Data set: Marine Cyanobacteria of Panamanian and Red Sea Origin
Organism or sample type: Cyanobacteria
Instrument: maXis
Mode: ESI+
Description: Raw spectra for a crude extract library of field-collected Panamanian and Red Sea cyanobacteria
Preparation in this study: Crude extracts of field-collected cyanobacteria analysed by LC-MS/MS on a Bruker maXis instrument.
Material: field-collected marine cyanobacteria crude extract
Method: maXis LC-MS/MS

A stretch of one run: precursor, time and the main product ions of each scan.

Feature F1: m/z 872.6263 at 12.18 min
- 241.088 (6)
- 259.097 (13)
- 261.111 (5)
- 277.107 (17)
- 287.095 (11)
- 295.116 (6)
- 305.103 (21)
- 323.114 (50)
- 324.117 (11)
- 360.143 (5)
- 362.161 (10)
- 379.176 (7)
- 643.422 (5)
- 703.441 (5)
- 755.539 (7)
- 756.540 (5)
- 812.599 (10)
- 813.604 (5)
- 815.567 (30)
- 816.572 (8)
- 870.611 (16)
- 872.623 (100)

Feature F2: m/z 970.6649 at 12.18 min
- 257.181 (3)
- 344.187 (4)
- 354.174 (8)
- 373.187 (3)
- 400.170 (7)
- 402.172 (4)
- 418.186 (10)
- 419.188 (4)
- 582.110 (3)
- 583.263 (5)
- 627.234 (4)
- 752.526 (4)
- 798.505 (7)
- 850.618 (4)
- 855.574 (3)
- 910.639 (13)
- 911.638 (10)
- 912.652 (3)
- 915.617 (4)
- 967.577 (4)
- 967.701 (3)
- 970.662 (100)

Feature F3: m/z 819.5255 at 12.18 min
- 193.136 (3)
- 313.268 (2)
- 422.357 (3)
- 458.313 (3)
- 495.296 (7)
- 496.305 (4)
- 497.310 (8)
- 499.315 (3)
- 535.304 (4)
- 536.288 (3)
- 537.274 (3)
- 736.557 (3)
- 751.358 (3)
- 751.534 (100)
- 752.538 (47)
- 753.537 (11)
- 754.542 (5)
- 815.583 (3)
- 816.433 (2)
- 816.594 (7)
- 817.578 (8)
- 819.525 (2)

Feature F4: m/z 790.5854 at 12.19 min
- 184.072 (21)
- 273.152 (8)
- 311.257 (12)
- 313.275 (8)
- 436.270 (6)
- 466.252 (6)
- 511.229 (8)
- 548.387 (18)
- 549.402 (7)
- 549.497 (8)
- 550.475 (10)
- 617.405 (7)
- 677.421 (7)
- 678.455 (14)
- 679.456 (8)
- 786.508 (8)
- 786.578 (6)
- 787.040 (7)
- 787.605 (6)
- 787.666 (12)
- 788.560 (8)
- 790.584 (100)

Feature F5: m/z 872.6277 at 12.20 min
- 213.093 (7)
- 259.098 (11)
- 261.114 (7)
- 277.109 (17)
- 287.092 (13)
- 305.103 (45)
- 306.106 (7)
- 323.113 (100)
- 324.116 (14)
- 362.160 (18)
- 363.164 (6)
- 379.175 (8)
- 700.476 (7)
- 703.439 (10)
- 755.539 (6)
- 760.500 (8)
- 763.464 (10)
- 812.599 (14)
- 815.567 (34)
- 816.572 (14)
- 870.610 (14)
- 872.622 (71)

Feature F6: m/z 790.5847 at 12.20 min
- 172.182 (6)
- 184.075 (32)
- 311.261 (7)
- 313.268 (7)
- 436.274 (6)
- 444.200 (8)
- 450.208 (7)
- 465.243 (7)
- 508.384 (6)
- 510.223 (7)
- 548.390 (13)
- 577.375 (10)
- 677.415 (9)
- 679.465 (10)
- 731.481 (6)
- 786.542 (7)
- 786.591 (9)
- 787.050 (8)
- 787.568 (8)
- 787.628 (11)
- 788.535 (11)
- 790.580 (100)

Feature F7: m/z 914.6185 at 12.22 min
- 552.264 (7)
- 561.257 (13)
- 565.249 (8)
- 578.252 (8)
- 579.257 (36)
- 580.263 (7)
- 589.254 (8)
- 590.249 (14)
- 607.257 (7)
- 620.262 (8)
- 621.272 (79)
- 622.274 (34)
- 623.253 (22)
- 624.264 (8)
- 638.278 (20)
- 639.281 (100)
- 640.284 (30)
- 641.286 (7)
- 751.538 (10)
- 752.535 (7)
- 899.569 (10)
- 914.619 (8)

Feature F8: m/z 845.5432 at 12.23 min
- 188.130 (6)
- 201.039 (6)
- 259.089 (5)
- 463.210 (5)
- 495.287 (8)
- 497.305 (11)
- 498.306 (4)
- 504.244 (5)
- 521.310 (7)
- 536.238 (6)
- 564.237 (16)
- 565.241 (5)
- 566.258 (9)
- 593.280 (6)
- 777.549 (100)
- 778.553 (52)
- 779.550 (11)
- 780.553 (8)
- 783.585 (8)
- 799.526 (4)
- 841.732 (5)
- 843.542 (30)

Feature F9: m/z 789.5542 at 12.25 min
- 184.075 (12)
- 189.094 (6)
- 235.096 (9)
- 279.090 (13)
- 305.201 (5)
- 311.266 (5)
- 393.151 (8)
- 505.280 (8)
- 533.344 (4)
- 548.392 (8)
- 565.298 (8)
- 674.454 (4)
- 675.474 (4)
- 676.449 (8)
- 677.419 (20)
- 678.435 (14)
- 729.515 (11)
- 785.556 (6)
- 786.042 (6)
- 786.586 (22)
- 787.588 (24)
- 789.547 (100)

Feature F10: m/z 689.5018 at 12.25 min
- 353.119 (4)
- 421.251 (8)
- 465.249 (9)
- 466.251 (9)
- 577.370 (27)
- 578.379 (13)
- 579.365 (6)
- 686.429 (5)
- 686.566 (6)
- 687.444 (4)
- 687.515 (23)
- 689.497 (100)

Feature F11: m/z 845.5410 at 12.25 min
- 299.069 (6)
- 491.201 (5)
- 492.212 (5)
- 497.311 (7)
- 501.228 (6)
- 503.230 (7)
- 508.247 (6)
- 523.352 (6)
- 536.244 (7)
- 537.245 (10)
- 538.267 (6)
- 564.235 (11)
- 565.250 (16)
- 566.249 (7)
- 593.262 (7)
- 777.547 (100)
- 778.554 (31)
- 779.553 (24)
- 801.530 (6)
- 842.598 (6)
- 843.544 (32)
- 845.548 (5)

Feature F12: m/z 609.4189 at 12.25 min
- 369.203 (2)
- 441.221 (9)
- 442.232 (3)
- 607.492 (3)
- 609.415 (100)

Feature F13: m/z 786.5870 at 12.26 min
- 184.074 (15)
- 205.088 (14)
- 207.098 (10)
- 235.099 (15)
- 279.084 (41)
- 280.089 (12)
- 353.139 (10)
- 444.192 (12)
- 505.267 (14)
- 549.400 (15)
- 562.326 (10)
- 565.304 (18)
- 617.407 (10)
- 618.418 (10)
- 672.433 (18)
- 674.456 (12)
- 677.423 (33)
- 678.426 (22)
- 729.523 (22)
- 783.530 (13)
- 784.571 (16)
- 786.580 (100)

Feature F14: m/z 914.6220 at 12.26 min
- 552.271 (6)
- 561.249 (11)
- 565.247 (9)
- 578.252 (14)
- 579.259 (41)
- 580.263 (12)
- 589.246 (10)
- 590.249 (12)
- 607.249 (9)
- 620.258 (8)
- 621.269 (93)
- 622.271 (29)
- 623.251 (19)
- 624.251 (8)
- 638.274 (19)
- 639.281 (100)
- 640.284 (26)
- 641.285 (8)
- 777.548 (5)
- 899.569 (12)
- 900.566 (8)
- 914.612 (6)

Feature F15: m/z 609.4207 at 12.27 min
- 120.093 (1)
- 356.350 (1)
- 361.239 (1)
- 369.204 (2)
- 370.207 (1)
- 441.230 (4)
- 441.803 (1)
- 442.231 (1)
- 569.291 (1)
- 605.473 (1)
- 606.482 (1)
- 607.428 (1)
- 607.489 (1)
- 609.416 (100)

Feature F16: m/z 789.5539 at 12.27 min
- 184.073 (7)
- 207.099 (5)
- 235.096 (10)
- 251.092 (4)
- 279.087 (7)
- 280.088 (7)
- 348.177 (3)
- 505.279 (3)
- 506.270 (4)
- 548.389 (7)
- 565.300 (5)
- 566.302 (3)
- 617.406 (4)
- 674.458 (7)
- 677.420 (15)
- 678.429 (7)
- 679.448 (5)
- 729.515 (9)
- 730.526 (5)
- 786.582 (17)
- 787.590 (14)
- 789.549 (100)

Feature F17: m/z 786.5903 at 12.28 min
- 205.085 (8)
- 217.083 (7)
- 235.095 (8)
- 236.098 (10)
- 261.177 (7)
- 279.088 (43)
- 505.278 (9)
- 506.284 (8)
- 518.371 (9)
- 560.338 (8)
- 561.343 (9)
- 562.336 (15)
- 565.303 (11)
- 617.399 (7)
- 621.353 (7)
- 649.336 (7)
- 674.459 (11)
- 677.424 (41)
- 678.432 (14)
- 729.534 (18)
- 784.573 (14)
- 786.583 (100)

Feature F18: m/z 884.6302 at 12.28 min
- 179.105 (8)
- 282.148 (10)
- 328.152 (9)
- 364.177 (8)
- 374.157 (20)
- 448.245 (8)
- 497.312 (13)
- 498.323 (10)
- 513.238 (10)
- 521.312 (10)
- 591.256 (14)
- 607.249 (11)
- 609.260 (10)
- 774.539 (11)
- 777.548 (65)
- 777.643 (9)
- 778.553 (13)
- 779.559 (10)
- 824.601 (13)
- 881.210 (8)
- 881.617 (9)
- 884.620 (100)

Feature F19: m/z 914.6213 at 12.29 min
- 552.269 (13)
- 565.243 (9)
- 566.247 (9)
- 578.251 (11)
- 579.259 (40)
- 580.262 (18)
- 589.246 (9)
- 590.249 (7)
- 591.253 (8)
- 607.254 (10)
- 621.270 (89)
- 622.274 (34)
- 623.252 (12)
- 624.253 (10)
- 636.318 (7)
- 638.272 (30)
- 639.280 (100)
- 640.283 (33)
- 777.546 (9)
- 899.569 (14)
- 900.569 (9)
- 914.612 (8)

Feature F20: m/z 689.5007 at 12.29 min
- 111.084 (4)
- 184.070 (7)
- 427.282 (3)
- 447.240 (4)
- 465.241 (15)
- 466.247 (5)
- 467.269 (6)
- 521.295 (3)
- 577.366 (32)
- 578.377 (8)
- 579.375 (13)
- 580.379 (6)
- 632.059 (4)
- 634.442 (3)
- 685.431 (4)
- 685.584 (4)
- 686.545 (5)
- 686.823 (3)
- 687.459 (4)
- 687.595 (3)
- 689.496 (100)

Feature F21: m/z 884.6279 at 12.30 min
- 191.002 (5)
- 284.160 (5)
- 303.174 (5)
- 328.151 (10)
- 338.137 (5)
- 374.157 (14)
- 375.160 (10)
- 392.174 (8)
- 502.208 (5)
- 600.347 (7)
- 712.466 (6)
- 713.476 (7)
- 772.491 (5)
- 773.487 (8)
- 777.546 (63)
- 778.547 (27)
- 779.558 (7)
- 824.594 (11)
- 825.603 (10)
- 826.612 (5)
- 881.604 (5)
- 884.619 (100)

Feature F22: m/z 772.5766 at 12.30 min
- 166.093 (9)
- 179.106 (11)
- 184.074 (11)
- 279.144 (11)
- 313.273 (40)
- 335.219 (25)
- 337.274 (18)
- 391.279 (46)
- 392.283 (14)
- 393.289 (14)
- 475.326 (11)
- 495.292 (33)
- 497.308 (87)
- 498.313 (10)
- 521.305 (55)
- 523.325 (14)
- 575.427 (9)
- 575.506 (10)
- 576.433 (14)
- 660.443 (10)
- 769.542 (14)
- 772.569 (100)

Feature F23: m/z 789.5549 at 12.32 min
- 189.091 (3)
- 207.101 (8)
- 217.085 (3)
- 233.080 (4)
- 235.096 (6)
- 251.092 (4)
- 261.076 (5)
- 279.087 (29)
- 280.088 (3)
- 297.097 (9)
- 353.157 (3)
- 505.275 (4)
- 617.403 (11)
- 618.403 (5)
- 674.467 (3)
- 677.422 (13)
- 678.427 (5)
- 729.527 (19)
- 730.532 (8)
- 786.584 (7)
- 787.590 (6)
- 789.549 (100)

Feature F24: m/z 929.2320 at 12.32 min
- 224.065 (6)
- 267.001 (4)
- 268.997 (4)
- 282.050 (5)
- 285.011 (3)
- 299.063 (7)
- 342.015 (5)
- 355.069 (15)
- 356.073 (10)
- 357.071 (5)
- 359.023 (4)
- 360.029 (5)
- 361.028 (3)
- 371.101 (10)
- 372.100 (8)
- 373.101 (9)
- 445.121 (5)
- 446.121 (8)
- 447.118 (4)
- 891.236 (4)
- 926.273 (5)
- 929.226 (100)

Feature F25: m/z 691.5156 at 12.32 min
- 311.293 (2)
- 336.895 (3)
- 349.930 (3)
- 378.173 (2)
- 412.975 (3)
- 415.363 (3)
- 447.197 (3)
- 465.248 (3)
- 466.248 (2)
- 524.345 (2)
- 534.377 (2)
- 577.366 (4)
- 578.380 (3)
- 579.383 (17)
- 580.388 (10)
- 687.464 (3)
- 689.500 (29)
- 689.605 (3)
- 689.898 (2)
- 691.513 (100)

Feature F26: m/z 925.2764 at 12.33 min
- 221.085 (12)
- 223.062 (39)
- 266.997 (16)
- 281.052 (15)
- 285.009 (24)
- 297.081 (14)
- 299.061 (22)
- 341.016 (23)
- 355.071 (100)
- 356.071 (22)
- 357.069 (22)
- 359.029 (34)
- 360.029 (13)
- 361.029 (17)
- 371.100 (66)
- 372.100 (30)
- 373.097 (15)
- 429.088 (37)
- 445.122 (27)
- 446.120 (16)
- 519.141 (12)
- 925.269 (33)

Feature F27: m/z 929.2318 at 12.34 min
- 149.045 (4)
- 223.067 (5)
- 266.997 (4)
- 281.055 (4)
- 285.011 (7)
- 299.065 (5)
- 300.064 (4)
- 301.060 (4)
- 341.018 (6)
- 355.072 (13)
- 356.072 (10)
- 357.070 (9)
- 359.027 (5)
- 360.030 (8)
- 361.026 (5)
- 371.106 (13)
- 372.103 (6)
- 373.101 (5)
- 430.091 (8)
- 926.277 (5)
- 927.269 (4)
- 929.230 (100)

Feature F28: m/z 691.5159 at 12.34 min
- 184.069 (2)
- 311.289 (3)
- 381.094 (3)
- 465.241 (2)
- 466.241 (2)
- 467.260 (5)
- 468.262 (2)
- 523.324 (2)
- 533.402 (3)
- 577.378 (7)
- 578.379 (3)
- 579.392 (9)
- 580.384 (8)
- 581.390 (3)
- 633.413 (2)
- 689.444 (2)
- 689.502 (20)
- 691.513 (100)

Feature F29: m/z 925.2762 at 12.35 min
- 225.042 (16)
- 266.998 (20)
- 281.051 (19)
- 285.012 (40)
- 297.083 (17)
- 299.062 (34)
- 301.068 (12)
- 341.021 (16)
- 355.070 (100)
- 356.074 (41)
- 357.069 (27)
- 359.033 (38)
- 360.029 (20)
- 371.102 (60)
- 372.101 (12)
- 373.101 (24)
- 429.089 (28)
- 430.090 (14)
- 431.089 (15)
- 445.119 (25)
- 446.121 (17)
- 925.273 (19)

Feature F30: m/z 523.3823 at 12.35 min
- 521.460 (5)
- 523.381 (100)

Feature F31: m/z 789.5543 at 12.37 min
- 189.091 (5)
- 207.100 (5)
- 217.086 (4)
- 233.082 (5)
- 235.096 (4)
- 251.090 (3)
- 261.076 (5)
- 279.087 (31)
- 280.089 (5)
- 297.097 (12)
- 505.278 (7)
- 617.404 (13)
- 618.404 (5)
- 673.467 (2)
- 674.461 (3)
- 677.423 (8)
- 678.428 (4)
- 729.528 (18)
- 730.529 (9)
- 786.584 (9)
- 787.589 (6)
- 789.550 (100)

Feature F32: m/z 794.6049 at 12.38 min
- 184.074 (10)
- 207.101 (12)
- 208.105 (5)
- 233.082 (6)
- 235.092 (8)
- 279.086 (13)
- 280.090 (13)
- 281.090 (6)
- 297.099 (10)
- 298.098 (9)
- 617.404 (7)
- 618.414 (9)
- 675.469 (6)
- 678.421 (16)
- 679.429 (8)
- 691.517 (6)
- 730.533 (12)
- 731.530 (10)
- 732.534 (8)
- 790.552 (100)
- 791.556 (83)
- 792.563 (32)

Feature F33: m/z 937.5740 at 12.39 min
- 253.132 (9)
- 404.196 (37)
- 405.197 (6)
- 432.191 (25)
- 460.186 (12)
- 492.213 (64)
- 493.214 (16)
- 523.231 (35)
- 524.235 (11)
- 565.247 (9)
- 599.248 (39)
- 600.253 (14)
- 601.258 (7)
- 609.235 (10)
- 627.245 (100)
- 628.245 (38)
- 629.240 (18)
- 659.269 (92)
- 660.274 (31)
- 661.273 (16)
- 662.279 (7)
- 937.566 (90)

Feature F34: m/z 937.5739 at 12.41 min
- 404.198 (27)
- 405.202 (8)
- 432.191 (28)
- 433.193 (8)
- 460.189 (12)
- 492.212 (76)
- 493.215 (12)
- 523.233 (23)
- 524.238 (12)
- 540.231 (10)
- 567.222 (11)
- 599.247 (48)
- 600.248 (15)
- 609.232 (8)
- 627.244 (99)
- 628.246 (39)
- 629.238 (39)
- 630.239 (17)
- 659.271 (100)
- 660.275 (36)
- 661.271 (20)
- 937.567 (77)

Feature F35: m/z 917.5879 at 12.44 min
- 480.253 (4)
- 503.246 (6)
- 504.251 (3)
- 521.257 (6)
- 522.258 (2)
- 552.275 (12)
- 553.277 (4)
- 565.247 (22)
- 566.250 (8)
- 579.264 (56)
- 580.268 (27)
- 581.272 (7)
- 607.258 (9)
- 608.261 (3)
- 639.286 (65)
- 640.287 (26)
- 641.289 (5)
- 799.554 (3)
- 800.555 (2)
- 843.545 (2)
- 858.567 (2)
- 917.583 (100)

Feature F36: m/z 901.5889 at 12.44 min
- 515.245 (9)
- 516.253 (4)
- 531.241 (29)
- 532.241 (14)
- 533.238 (7)
- 558.223 (4)
- 559.236 (25)
- 560.236 (8)
- 563.265 (38)
- 564.273 (17)
- 565.266 (5)
- 590.253 (11)
- 591.261 (100)
- 592.264 (44)
- 593.268 (11)
- 622.279 (12)
- 623.283 (48)
- 624.290 (14)
- 625.281 (4)
- 869.556 (16)
- 870.556 (6)
- 901.583 (94)

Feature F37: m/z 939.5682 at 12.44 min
- 404.198 (11)
- 432.189 (11)
- 492.215 (18)
- 493.218 (10)
- 514.233 (29)
- 515.237 (13)
- 523.230 (10)
- 553.224 (13)
- 558.225 (10)
- 573.238 (15)
- 599.251 (26)
- 617.272 (10)
- 627.245 (24)
- 628.249 (20)
- 629.241 (63)
- 630.243 (24)
- 659.268 (44)
- 660.276 (17)
- 661.269 (19)
- 662.266 (13)
- 937.572 (29)
- 939.563 (100)

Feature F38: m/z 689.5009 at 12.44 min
- 335.105 (2)
- 353.124 (2)
- 391.176 (3)
- 404.262 (3)
- 409.170 (3)
- 427.265 (4)
- 449.240 (3)
- 465.248 (29)
- 466.254 (4)
- 467.811 (3)
- 503.288 (5)
- 577.372 (43)
- 578.376 (12)
- 579.375 (9)
- 622.271 (4)
- 685.582 (4)
- 686.355 (2)
- 686.438 (4)
- 686.511 (3)
- 687.472 (3)
- 687.601 (5)
- 689.498 (100)

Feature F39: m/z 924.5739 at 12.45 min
- 537.226 (33)
- 538.230 (17)
- 539.223 (13)
- 553.272 (12)
- 566.254 (16)
- 567.246 (20)
- 580.264 (31)
- 581.269 (31)
- 582.277 (16)
- 613.245 (17)
- 614.252 (10)
- 615.246 (11)
- 640.288 (13)
- 641.289 (33)
- 642.292 (30)
- 645.272 (22)
- 646.264 (15)
- 919.581 (22)
- 920.589 (100)
- 921.590 (63)
- 922.593 (13)
- 924.574 (22)

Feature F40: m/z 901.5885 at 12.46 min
- 503.239 (3)
- 515.247 (6)
- 531.239 (23)
- 532.241 (9)
- 558.222 (4)
- 559.232 (23)
- 560.232 (9)
- 561.239 (5)
- 563.265 (40)
- 564.265 (16)
- 565.268 (5)
- 575.265 (5)
- 590.251 (4)
- 591.258 (100)
- 592.265 (34)
- 593.267 (12)
- 622.280 (15)
- 623.285 (42)
- 624.288 (21)
- 869.557 (7)
- 870.552 (3)
- 901.583 (86)

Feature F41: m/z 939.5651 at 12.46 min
- 492.212 (8)
- 514.234 (31)
- 515.236 (9)
- 553.223 (10)
- 557.252 (7)
- 558.226 (11)
- 559.233 (8)
- 570.233 (6)
- 571.236 (7)
- 573.244 (11)
- 574.245 (6)
- 585.247 (6)
- 586.245 (6)
- 600.244 (6)
- 617.273 (11)
- 629.237 (60)
- 630.238 (27)
- 659.266 (9)
- 661.261 (21)
- 662.262 (8)
- 937.565 (6)
- 939.561 (100)

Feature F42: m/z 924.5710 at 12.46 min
- 537.227 (45)
- 538.236 (13)
- 539.230 (11)
- 550.249 (10)
- 553.274 (11)
- 554.270 (11)
- 566.240 (15)
- 580.263 (19)
- 581.269 (35)
- 582.265 (23)
- 613.249 (26)
- 640.284 (12)
- 641.284 (31)
- 642.288 (26)
- 645.267 (23)
- 646.269 (10)
- 919.584 (23)
- 920.585 (100)
- 921.596 (70)
- 922.003 (15)
- 922.608 (10)
- 924.567 (30)

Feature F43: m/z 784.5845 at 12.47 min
- 175.074 (9)
- 187.079 (11)
- 205.085 (10)
- 207.098 (10)
- 233.080 (29)
- 251.090 (18)
- 261.074 (16)
- 262.081 (11)
- 269.099 (10)
- 279.085 (100)
- 280.092 (12)
- 297.095 (52)
- 307.152 (11)
- 353.159 (13)
- 409.217 (10)
- 421.261 (9)
- 505.274 (9)
- 617.400 (18)
- 677.417 (12)
- 707.553 (10)
- 729.527 (29)
- 781.518 (13)

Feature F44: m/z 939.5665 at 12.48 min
- 470.247 (5)
- 514.233 (30)
- 515.234 (9)
- 541.252 (5)
- 553.221 (5)
- 554.222 (5)
- 558.220 (16)
- 559.235 (6)
- 567.234 (10)
- 570.223 (8)
- 571.228 (8)
- 573.246 (16)
- 574.250 (9)
- 585.243 (17)
- 617.270 (11)
- 629.236 (100)
- 630.238 (38)
- 631.245 (12)
- 633.268 (5)
- 661.263 (23)
- 662.266 (6)
- 939.556 (64)

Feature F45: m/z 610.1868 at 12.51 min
- 147.065 (20)
- 149.043 (18)
- 221.084 (46)
- 239.096 (25)
- 240.094 (13)
- 266.998 (31)
- 268.980 (15)
- 281.049 (28)
- 285.013 (42)
- 286.007 (14)
- 299.062 (25)
- 300.058 (15)
- 304.033 (11)
- 355.068 (97)
- 356.072 (51)
- 357.059 (11)
- 358.065 (10)
- 373.078 (14)
- 401.983 (10)
- 418.992 (25)
- 577.124 (12)
- 610.180 (100)

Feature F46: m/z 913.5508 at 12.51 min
- 465.227 (2)
- 480.253 (6)
- 503.244 (10)
- 504.247 (3)
- 521.253 (8)
- 552.273 (15)
- 553.279 (3)
- 565.244 (31)
- 566.247 (9)
- 579.261 (79)
- 580.265 (30)
- 581.268 (4)
- 607.254 (10)
- 608.258 (3)
- 638.271 (2)
- 639.282 (100)
- 640.284 (23)
- 641.287 (3)
- 799.551 (5)
- 843.539 (3)
- 844.542 (2)
- 858.564 (5)

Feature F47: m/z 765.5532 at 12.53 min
- 183.067 (7)
- 184.075 (10)
- 185.048 (6)
- 236.147 (6)
- 253.067 (5)
- 257.248 (7)
- 325.270 (5)
- 456.372 (6)
- 475.315 (6)
- 480.372 (8)
- 497.307 (16)
- 500.394 (5)
- 509.309 (14)
- 510.320 (9)
- 763.522 (8)
- 765.546 (100)

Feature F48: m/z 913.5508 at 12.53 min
- 480.252 (5)
- 503.245 (8)
- 504.250 (2)
- 521.255 (10)
- 552.274 (15)
- 553.276 (4)
- 565.246 (37)
- 566.248 (10)
- 579.262 (91)
- 580.267 (31)
- 581.270 (5)
- 607.256 (12)
- 608.260 (3)
- 638.272 (2)
- 639.284 (100)
- 640.285 (24)
- 641.288 (3)
- 799.552 (5)
- 800.556 (2)
- 843.540 (3)
- 858.565 (4)
- 859.566 (2)

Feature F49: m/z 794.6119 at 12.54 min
- 184.074 (64)
- 192.167 (21)
- 233.084 (27)
- 279.103 (14)
- 280.093 (28)
- 282.102 (17)
- 298.110 (21)
- 394.154 (13)
- 465.268 (19)
- 511.297 (16)
- 556.325 (20)
- 568.168 (21)
- 574.334 (40)
- 686.460 (100)
- 687.464 (19)
- 790.567 (39)
- 791.551 (50)
- 792.547 (21)
- 792.586 (66)

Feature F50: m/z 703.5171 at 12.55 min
- 237.081 (1)
- 349.120 (1)
- 367.138 (2)
- 405.196 (1)
- 461.254 (2)
- 479.259 (8)
- 480.263 (3)
- 481.267 (2)
- 517.316 (1)
- 535.322 (1)
- 591.388 (30)
- 592.389 (13)
- 593.393 (5)
- 594.392 (1)
- 595.389 (1)
- 647.445 (1)
- 700.541 (1)
- 700.582 (1)
- 701.191 (1)
- 701.422 (1)
- 701.532 (1)
- 703.511 (100)

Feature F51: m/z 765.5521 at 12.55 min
- 313.279 (5)
- 476.341 (3)
- 489.319 (4)
- 497.309 (15)
- 498.304 (9)
- 500.392 (3)
- 509.313 (11)
- 510.302 (4)
- 510.340 (5)
- 628.471 (4)
- 763.633 (3)
- 765.548 (100)

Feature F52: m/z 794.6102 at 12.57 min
- 136.112 (38)
- 184.076 (88)
- 281.137 (38)
- 330.131 (28)
- 348.147 (36)
- 399.237 (46)
- 462.206 (30)
- 467.247 (41)
- 641.382 (29)
- 686.469 (100)
- 687.459 (43)
- 739.456 (38)
- 790.581 (46)
- 791.534 (25)
- 791.588 (48)
- 792.563 (34)
- 794.611 (84)

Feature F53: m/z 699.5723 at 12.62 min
- 181.050 (10)
- 191.077 (6)
- 207.064 (5)
- 235.062 (6)
- 253.070 (16)
- 271.080 (7)
- 273.106 (6)
- 327.143 (4)
- 367.137 (5)
- 439.269 (16)
- 461.254 (9)
- 479.262 (31)
- 480.263 (6)
- 535.321 (8)
- 551.394 (4)
- 552.402 (5)
- 591.389 (100)
- 592.393 (22)
- 647.451 (7)
- 679.739 (5)
- 697.016 (6)
- 699.573 (7)

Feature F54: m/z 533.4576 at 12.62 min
- 143.143 (7)
- 293.196 (8)
- 531.253 (5)
- 531.341 (11)
- 533.457 (100)

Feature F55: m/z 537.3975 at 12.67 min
- 537.392 (100)

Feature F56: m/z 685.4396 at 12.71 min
- 685.431 (100)
- 685.542 (8)

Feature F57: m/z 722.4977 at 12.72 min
- 299.769 (7)
- 439.201 (16)
- 441.205 (5)
- 495.261 (45)
- 496.260 (18)
- 497.254 (5)
- 551.325 (31)
- 552.328 (15)
- 553.321 (8)
- 607.400 (14)
- 663.451 (100)
- 663.649 (7)
- 664.456 (48)
- 665.461 (15)
- 666.431 (5)
- 685.432 (96)
- 685.515 (14)
- 686.430 (35)
- 720.490 (6)

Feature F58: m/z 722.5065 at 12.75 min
- 439.206 (3)
- 440.202 (2)
- 495.264 (10)
- 496.269 (3)
- 551.334 (5)
- 552.339 (3)
- 593.090 (2)
- 607.389 (2)
- 609.400 (2)
- 663.458 (15)
- 664.449 (4)
- 665.449 (1)
- 685.135 (2)
- 685.435 (100)
- 685.822 (2)
- 686.001 (2)
- 686.438 (30)
- 687.444 (2)
- 703.449 (2)
- 704.431 (2)
- 720.473 (2)
- 722.510 (2)

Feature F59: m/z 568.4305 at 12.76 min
- 121.100 (11)
- 123.115 (10)
- 133.098 (17)
- 135.120 (11)
- 137.135 (11)
- 145.103 (21)
- 147.116 (12)
- 157.101 (12)
- 158.107 (15)
- 159.117 (21)
- 171.117 (12)
- 177.129 (12)
- 183.117 (13)
- 185.132 (18)
- 209.132 (11)
- 241.195 (11)
- 289.194 (10)
- 309.267 (10)
- 444.381 (11)
- 476.363 (16)
- 536.437 (11)
- 568.428 (100)

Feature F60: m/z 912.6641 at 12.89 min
- 480.249 (7)
- 503.242 (23)
- 504.244 (5)
- 520.246 (5)
- 521.252 (16)
- 547.230 (6)
- 552.271 (31)
- 553.273 (5)
- 565.241 (43)
- 566.245 (8)
- 579.258 (100)
- 580.262 (28)
- 606.245 (21)
- 607.252 (55)
- 608.254 (10)
- 639.278 (71)
- 640.281 (12)
- 799.545 (14)
- 843.532 (4)
- 858.557 (6)
- 885.546 (29)
- 886.550 (10)

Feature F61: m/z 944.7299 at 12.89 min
- 482.232 (8)
- 514.235 (14)
- 515.238 (18)
- 520.246 (8)
- 542.273 (7)
- 559.208 (9)
- 568.239 (11)
- 571.222 (7)
- 572.223 (7)
- 573.238 (7)
- 574.236 (13)
- 576.247 (8)
- 586.255 (9)
- 612.230 (7)
- 629.234 (20)
- 630.236 (27)
- 631.246 (22)
- 939.564 (17)
- 940.558 (100)
- 941.557 (47)
- 942.566 (28)
- 942.696 (7)

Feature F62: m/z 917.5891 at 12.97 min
- 480.251 (6)
- 503.245 (15)
- 521.254 (12)
- 547.234 (5)
- 552.274 (24)
- 553.277 (9)
- 565.245 (35)
- 566.248 (10)
- 579.262 (64)
- 580.265 (36)
- 581.268 (8)
- 606.247 (18)
- 607.256 (51)
- 608.258 (16)
- 639.282 (56)
- 640.285 (24)
- 799.551 (9)
- 800.554 (6)
- 885.552 (26)
- 886.556 (14)
- 887.557 (5)
- 917.582 (100)

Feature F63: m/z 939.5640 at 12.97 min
- 503.241 (6)
- 514.231 (20)
- 515.238 (8)
- 527.246 (7)
- 553.227 (7)
- 567.232 (10)
- 570.221 (13)
- 571.237 (6)
- 572.218 (7)
- 573.235 (8)
- 574.234 (10)
- 586.254 (7)
- 601.241 (7)
- 629.236 (91)
- 630.238 (43)
- 631.238 (11)
- 660.251 (10)
- 661.259 (17)
- 662.265 (9)
- 831.598 (7)
- 936.567 (7)
- 939.557 (100)
